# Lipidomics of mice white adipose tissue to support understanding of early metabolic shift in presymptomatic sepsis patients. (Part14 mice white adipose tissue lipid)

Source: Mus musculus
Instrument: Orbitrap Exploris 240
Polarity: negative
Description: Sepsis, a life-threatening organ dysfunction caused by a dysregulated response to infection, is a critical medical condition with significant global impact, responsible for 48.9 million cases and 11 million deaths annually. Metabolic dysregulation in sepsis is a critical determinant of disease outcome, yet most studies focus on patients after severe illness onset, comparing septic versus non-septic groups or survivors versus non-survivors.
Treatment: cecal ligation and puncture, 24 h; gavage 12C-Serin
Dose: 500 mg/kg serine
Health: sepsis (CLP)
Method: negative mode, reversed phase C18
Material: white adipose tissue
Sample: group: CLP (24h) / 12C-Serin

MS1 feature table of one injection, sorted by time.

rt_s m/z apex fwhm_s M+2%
277 734.018 2.2e5 9 99
277 229.874 1.4e5 15 -
277 725.121 2.2e5 8 -
278 744.047 3.5e5 8 75
279 829.134 2.9e5 7 60
279 579.070 1.7e5 10 -
279 848.058 6.7e5 7 90
279 858.087 6.2e5 7 58
279 207.837 5.4e5 17 -
279 217.866 2.4e5 16 -
280 221.842 4.0e5 15 -
280 255.822 1.5e5 13 -
281 219.845 6.5e5 16 -
281 205.840 5.4e5 17 -
281 215.868 3.7e5 16 -
281 229.921 2.1e5 14 -
281 209.834 1.9e5 14 -
281 261.892 1.8e5 17 -
282 341.049 2.2e5 15 -
283 704.026 4.0e5 3 104
283 695.129 5.0e5 2 41
283 714.055 2.9e5 3 63
283 708.022 1.7e5 3 -
284 920.030 9.6e5 12 -
284 918.032 8.1e5 11 -
284 891.090 2.0e5 3 -
285 942.068 5.8e5 10 -
285 945.067 3.9e5 9 -
285 923.028 3.7e5 3 -
285 857.116 5.2e5 7 -
285 880.060 4.5e5 5 -
285 731.066 4.3e5 4 -
285 879.157 2.5e5 9 -
286 203.074 7.2e5 5 -
286 839.173 3.7e5 5 -
286 243.053 3.7e5 6 -
286 960.072 2.8e5 10 -
286 733.064 2.7e5 4 -
286 201.052 2.4e5 3 -
287 828.196 7.5e5 6 -
287 581.140 5.2e5 4 -
287 871.184 4.8e5 9 -
287 847.087 4.2e5 7 78
287 201.071 4.2e5 5 -
287 859.114 4.2e5 5 -
287 915.191 4.1e5 7 -
287 886.113 3.9e5 6 -
287 838.176 3.7e5 6 -
287 971.101 3.6e5 7 -
287 434.871 3.1e5 7 -
287 970.101 3.0e5 8 -
287 800.162 2.9e5 5 -
287 925.143 2.8e5 7 -
287 804.295 6.6e5 4 -
287 339.199 4.7e5 5 -
287 783.187 4.6e5 5 -
287 887.115 4.1e5 3 -
287 227.491 4.1e5 5 -
287 837.175 3.9e5 6 -
287 899.080 3.8e5 8 -
287 858.116 3.5e5 6 -
287 850.083 3.2e5 5 -
287 840.112 2.9e5 6 -
287 200.802 2.6e5 5 -
287 593.122 2.5e5 8 -
288 507.121 4.8e5 4 -
288 909.070 3.8e5 7 -
288 847.160 3.2e5 9 -
288 227.495 2.8e5 5 -
289 822.185 1.1e6 7 33
289 890.092 3.0e5 11 -
289 669.119 2.7e5 7 -
289 579.070 2.3e5 3 -
289 730.178 3.1e5 9 -
289 908.061 2.9e5 6 -
290 944.065 6.2e5 10 -
290 952.095 3.6e5 8 -
290 962.070 2.6e5 5 -
290 508.876 2.4e5 14 -
290 923.142 1.9e5 4 -
290 321.904 1.6e5 5 -
291 891.092 2.6e5 5 -
291 946.064 2.1e5 5 -
291 655.159 1.5e5 3 -
291 921.030 6.8e5 12 -
291 922.028 6.4e5 14 -
291 917.167 2.2e5 6 -
292 905.061 4.0e5 12 105
292 893.150 2.1e5 5 -
293 919.033 5.1e5 11 -
293 880.063 3.3e5 6 -
293 695.129 5.2e5 5 40
293 714.054 3.7e5 5 84
293 708.021 2.1e5 5 -
293 724.083 1.4e5 4 -
293 695.994 1.4e5 3 -
294 704.026 4.8e5 5 90
296 869.009 3.1e5 5 100
296 965.990 2.3e5 6 55
296 975.021 2.3e5 5 62
296 787.146 2.1e5 5 -
296 919.166 1.9e5 5 -
296 654.089 1.7e5 4 -
296 937.014 1.5e5 7 -
296 717.105 1.5e5 4 49
297 779.116 9.7e5 5 78
297 857.131 8.9e5 5 66
297 877.113 6.7e5 5 78
297 806.135 5.6e5 5 53
297 948.117 2.8e5 5 63
297 653.088 2.1e5 5 -
297 963.990 2.0e5 5 -
297 581.049 1.7e5 5 60
297 873.007 1.7e5 5 -
297 815.140 1.5e5 5 -
297 928.981 1.5e5 4 -
297 985.052 1.5e5 4 -
297 926.986 1.4e5 4 -
298 934.066 9.0e5 5 61
298 938.090 7.0e5 6 87
298 930.062 4.2e5 7 68
298 699.094 3.7e5 5 56
298 912.016 3.3e5 6 -
298 872.064 1.8e5 3 -
298 939.012 1.8e5 6 -
298 352.853 1.5e5 8 -
298 938.016 1.5e5 6 -
298 818.066 4.0e5 8 74
298 808.036 2.4e5 6 106
298 974.020 2.3e5 6 -
298 800.142 2.1e5 7 -
298 879.038 2.1e5 7 -
298 920.165 1.6e5 5 -
299 799.140 2.1e5 10 -
299 828.093 1.7e5 7 -
300 990.025 1.8e5 5 66
301 303.939 1.6e5 17 -
302 920.031 2.8e5 6 -
304 848.058 2.8e5 6 76
304 858.087 2.1e5 11 54
304 219.892 1.4e5 19 -
306 221.889 1.5e5 19 -
306 893.154 1.4e5 7 67
308 929.968 2.3e5 5 53
308 938.000 1.6e5 5 82
308 803.104 3.2e5 5 59
308 849.111 2.1e5 5 88
308 927.971 1.8e5 5 -
308 493.242 1.7e5 70 -
309 953.121 4.0e5 5 72
309 817.157 1.8e5 7 63
309 703.030 1.5e5 7 -
309 502.137 1.4e5 73 -
310 769.147 4.4e5 5 39
310 999.130 1.9e5 4 79
310 255.822 1.8e5 18 -
310 667.135 1.0e6 6 42
310 788.073 7.0e5 5 82
310 764.037 6.8e5 5 76
310 778.044 3.7e5 5 101
310 756.005 3.6e5 7 40
310 798.101 2.7e5 5 40
310 782.040 2.5e5 5 35
310 623.168 2.3e5 5 35
310 653.180 2.0e5 4 -
310 745.115 2.0e5 6 -
310 679.045 1.7e5 5 -
310 689.156 1.6e5 5 -
310 690.157 1.4e5 4 -
311 728.108 1.3e6 6 68
311 695.994 1.1e6 7 50
311 718.046 1.0e6 7 14
311 693.997 8.7e5 7 -
311 712.058 4.3e5 6 -
311 702.030 3.5e5 7 -
311 461.116 3.5e5 6 26
311 774.065 3.1e5 5 54
311 792.071 2.7e5 5 27
311 709.181 2.4e5 6 44
311 686.060 2.4e5 6 53
311 727.032 2.1e5 7 69
311 299.002 1.8e5 76 -
311 696.092 1.6e5 5 35
312 738.135 8.2e5 5 42
312 720.079 3.2e5 7 62
312 754.008 2.7e5 7 -
312 662.083 2.5e5 5 46
312 579.161 2.3e5 5 27
312 310.931 2.0e5 79 -
312 671.099 8.0e5 5 51
312 914.009 4.4e5 5 -
312 793.137 2.0e5 4 -
312 746.114 1.7e5 5 -
312 257.819 1.5e5 20 -
313 916.007 5.5e5 5 46
313 210.950 4.0e5 28 -
313 906.114 2.6e5 5 -
313 926.046 2.4e5 8 50
313 925.043 2.1e5 4 -
314 934.083 1.9e5 5 -
314 261.892 1.8e5 25 -
314 818.066 1.7e5 15 -
314 996.096 1.6e5 7 95
314 209.834 1.9e5 18 -
315 231.917 1.5e5 26 -
316 755.114 4.0e5 4 49
316 829.116 3.4e5 4 -
316 774.038 2.6e5 3 -
317 840.008 9.5e5 5 46
317 838.011 7.4e5 5 -
317 829.980 4.2e5 4 69
317 827.982 3.5e5 4 -
317 848.041 3.0e5 4 104
317 775.040 2.4e5 5 -
317 776.036 2.1e5 3 -
318 852.036 1.6e5 5 -
318 831.113 5.5e5 7 -
318 824.544 4.1e5 5 -
318 808.036 2.6e5 19 -
318 834.110 2.3e5 6 -
318 828.153 1.6e5 6 -
319 863.103 7.1e5 7 21
319 876.038 6.6e5 7 -
319 891.008 5.5e5 6 -
319 866.007 5.4e5 5 -
319 792.142 5.0e5 5 -
319 894.008 4.4e5 5 -
319 803.122 3.5e5 6 -
319 249.978 3.5e5 81 -
319 903.115 3.3e5 7 -
319 297.047 3.2e5 5 -
319 930.013 2.9e5 5 -
319 744.051 2.7e5 6 -
319 938.043 2.3e5 6 70
319 201.071 2.3e5 5 -
319 906.978 1.8e5 7 -
319 904.981 1.7e5 6 -
319 203.087 7.9e5 5 -
319 833.035 6.7e5 5 93
319 653.086 4.8e5 5 41
320 802.122 3.6e5 7 -
320 901.038 3.6e5 7 55
320 203.074 2.8e5 6 -
320 907.975 2.5e5 6 -
320 849.111 2.1e5 5 -
320 928.014 2.0e5 5 -
320 897.019 1.9e5 7 -
321 815.141 6.3e5 5 44
321 893.009 5.2e5 6 -
321 905.978 3.2e5 6 -
321 730.179 2.4e5 13 -
321 903.980 2.1e5 7 -
321 948.016 1.7e5 6 -
321 489.829 1.7e5 10 -
321 931.013 1.4e5 6 -
321 946.019 1.6e5 6 -
322 745.549 2.7e5 7 -
325 926.055 2.7e5 7 34
325 924.057 2.5e5 7 -
325 934.082 2.2e5 6 60
325 225.897 2.1e5 70 -
325 925.057 2.6e5 7 -
326 785.180 3.3e5 6 61
326 729.178 3.2e5 24 -
327 842.127 9.1e5 6 48
327 803.105 8.1e5 5 63
327 1028.049 7.2e5 7 -
327 1018.020 5.2e5 6 -
327 956.151 5.0e5 5 81
327 929.132 4.6e5 5 96
327 1438.302 3.6e5 5 -
327 845.076 2.6e5 7 85
327 741.213 1.8e5 5 45
327 872.053 1.6e5 7 104
327 1030.047 8.7e5 7 41
327 1020.018 8.2e5 6 50
327 818.030 3.7e5 6 -
327 820.073 3.6e5 8 -
327 1038.078 3.0e5 5 75
327 846.155 2.7e5 6 -
327 847.155 2.4e5 6 41
327 835.047 2.2e5 6 106
327 1448.330 1.7e5 5 -
327 856.181 1.5e5 5 -
327 857.182 1.5e5 6 35
328 1007.148 6.6e5 6 88
328 297.047 2.8e5 6 -
328 830.105 2.0e5 6 -
329 882.054 2.3e5 5 -
329 883.056 2.3e5 7 -
331 263.889 1.4e5 39 -
332 257.819 1.6e5 44 -
333 896.083 2.1e5 11 -
334 953.122 1.8e5 8 92
334 904.114 1.7e5 9 33
335 857.132 1.2e6 5 -
335 806.135 1.0e6 5 57
335 893.084 4.2e5 8 -
335 789.144 4.2e5 6 56
335 833.035 2.2e5 5 80
335 895.010 1.9e5 5 33
335 905.978 1.6e5 5 71
335 811.128 1.5e5 5 29
335 779.115 1.2e6 5 98
335 876.038 4.0e5 6 -
335 891.009 4.0e5 5 84
335 256.955 3.4e5 76 -
335 866.008 3.3e5 5 -
335 901.038 2.9e5 5 67
335 946.020 2.1e5 5 70
335 831.112 2.0e5 5 -
335 815.139 2.0e5 6 -
335 930.013 1.7e5 6 29
335 836.033 1.6e5 3 -
335 928.015 1.4e5 6 -
336 902.114 2.8e5 7 -
336 816.140 1.8e5 5 -
338 221.842 4.3e5 47 -
338 209.834 1.9e5 47 -
340 255.822 1.6e5 39 -
341 207.837 5.3e5 47 -
342 1007.148 3.6e5 9 -
342 931.130 2.4e5 9 -
342 930.132 2.1e5 8 -
342 1020.018 1.1e6 7 56
342 1018.020 8.0e5 7 -
342 1009.125 7.6e5 7 82
342 219.845 6.2e5 75 -
342 1038.077 5.8e5 6 80
342 956.153 3.3e5 6 77
342 217.866 2.5e5 47 -
342 929.132 2.2e5 9 -
342 1066.023 1.5e5 6 -
344 205.840 4.9e5 47 -
345 221.889 1.5e5 43 -
346 848.040 1.2e6 6 83
346 829.980 9.3e5 7 61
346 827.982 6.8e5 6 -
346 868.003 4.9e5 7 -
346 779.115 1.5e5 5 92
346 884.053 3.8e5 27 -
346 858.068 3.3e5 6 45
346 789.144 3.2e5 6 50
346 883.059 2.4e5 11 -
347 870.001 5.4e5 6 51
347 937.999 2.8e5 6 102
347 882.059 2.6e5 12 -
347 857.131 2.6e5 6 -
347 860.109 2.4e5 5 83
347 929.967 2.1e5 7 53
347 927.969 1.4e5 6 -
348 863.163 5.5e5 6 68
348 944.020 3.7e5 5 60
348 817.158 3.2e5 6 66
348 746.119 1.9e5 4 -
348 801.120 1.8e5 6 -
348 979.130 1.8e5 6 83
348 919.075 1.8e5 5 64
348 948.023 1.8e5 6 34
348 928.970 1.5e5 6 -
348 952.051 3.8e5 5 97
348 942.025 3.0e5 6 -
348 990.026 2.4e5 5 43
348 229.920 2.2e5 46 -
348 979.997 2.1e5 6 68
348 747.116 2.0e5 5 23
348 774.529 1.9e5 9 -
348 988.029 1.9e5 6 -
348 261.892 1.9e5 45 -
348 219.892 1.4e5 37 -
349 303.939 1.8e5 39 -
351 231.917 1.5e5 45 -
351 964.078 1.4e5 7 -
352 1038.077 1.0e6 7 75
352 1026.059 1.5e5 6 -
352 877.144 1.4e5 5 26
352 1007.148 8.1e5 7 -
352 929.132 5.6e5 6 102
352 956.151 5.3e5 6 81
352 849.112 2.9e5 5 54
352 1066.025 1.9e5 5 48
352 1064.027 1.7e5 5 -
352 935.125 1.5e5 7 49
354 770.013 1.1e6 6 58
354 798.101 3.1e5 6 55
354 792.065 2.8e5 6 -
355 768.016 8.8e5 6 -
355 776.048 1.6e5 5 -
355 801.051 1.5e5 6 78
358 229.874 1.7e5 75 -
358 893.087 3.1e5 11 -
359 894.084 3.9e5 12 -
359 939.160 3.5e5 7 86
359 930.017 1.7e5 6 -
360 902.112 1.9e5 9 -
360 835.034 1.4e5 5 -
360 906.115 1.4e5 5 -
360 221.025 2.5e5 48 -
360 671.099 2.0e5 6 -
360 948.019 2.0e5 5 -
